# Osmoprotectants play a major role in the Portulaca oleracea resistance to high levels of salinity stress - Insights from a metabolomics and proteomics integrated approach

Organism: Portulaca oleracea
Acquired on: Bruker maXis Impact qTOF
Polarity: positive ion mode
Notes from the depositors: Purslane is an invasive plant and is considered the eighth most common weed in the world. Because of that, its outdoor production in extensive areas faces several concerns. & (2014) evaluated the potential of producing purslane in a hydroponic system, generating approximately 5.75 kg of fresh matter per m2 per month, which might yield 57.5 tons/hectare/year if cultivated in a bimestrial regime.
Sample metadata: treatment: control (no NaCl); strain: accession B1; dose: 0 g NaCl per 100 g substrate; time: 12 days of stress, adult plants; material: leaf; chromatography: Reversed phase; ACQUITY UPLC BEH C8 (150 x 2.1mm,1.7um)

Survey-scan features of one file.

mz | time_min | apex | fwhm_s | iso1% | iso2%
739.542 | 10.62 | 1.1e3 | 10 | - | -
874.971 | 10.62 | 8.8e2 | 15 | - | -
797.581 | 10.63 | 9.6e2 | 11 | - | -
700.510 | 10.64 | 1.2e3 | 13 | - | -
784.663 | 10.65 | 1.2e3 | 16 | - | -
925.665 | 10.65 | 9.8e2 | 22 | - | -
839.101 | 10.65 | 8.8e2 | 4 | - | -
897.145 | 10.65 | 7.8e2 | 17 | - | -
300.896 | 10.66 | 8.5e2 | 5 | - | -
680.481 | 10.66 | 9.1e2 | 6 | - | -
720.193 | 10.66 | 8.4e2 | 14 | - | -
797.915 | 10.66 | 8.0e2 | 16 | - | -
550.631 | 10.67 | 9.7e2 | 11 | - | -
867.623 | 10.67 | 9.5e2 | 13 | 82 | -
777.900 | 10.69 | 8.6e2 | 9 | - | -
388.256 | 10.70 | 1.1e3 | 16 | - | -
739.875 | 10.70 | 9.2e2 | 3 | - | -
431.243 | 10.70 | 8.4e2 | 11 | - | -
306.897 | 10.70 | 8.0e2 | 5 | - | -
955.187 | 10.71 | 9.6e2 | 10 | - | -
778.234 | 10.72 | 1.1e3 | 44 | - | -
751.539 | 10.72 | 1.0e3 | 5 | - | -
353.268 | 10.72 | 9.2e2 | 10 | - | -
781.061 | 10.72 | 8.8e2 | 22 | - | -
758.554 | 10.72 | 8.7e2 | 11 | - | -
509.850 | 10.73 | 9.1e2 | 5 | - | -
456.479 | 10.73 | 8.8e2 | 13 | - | -
739.204 | 10.73 | 7.8e2 | 4 | - | -
951.780 | 10.74 | 1.1e3 | 45 | - | -
1013.227 | 10.74 | 9.0e2 | 4 | - | -
839.105 | 10.74 | 7.8e2 | 9 | - | -
345.135 | 10.75 | 1.4e3 | 12 | - | -
378.902 | 10.75 | 9.0e2 | 20 | - | -
797.249 | 10.75 | 7.9e2 | 14 | - | -
397.272 | 10.77 | 1.1e3 | 8 | - | -
681.498 | 10.78 | 1.0e3 | 13 | - | -
836.276 | 10.79 | 9.1e2 | 24 | - | -
855.957 | 10.79 | 8.8e2 | 3 | - | -
739.541 | 10.80 | 1.2e3 | 6 | - | -
700.845 | 10.80 | 1.0e3 | 15 | - | -
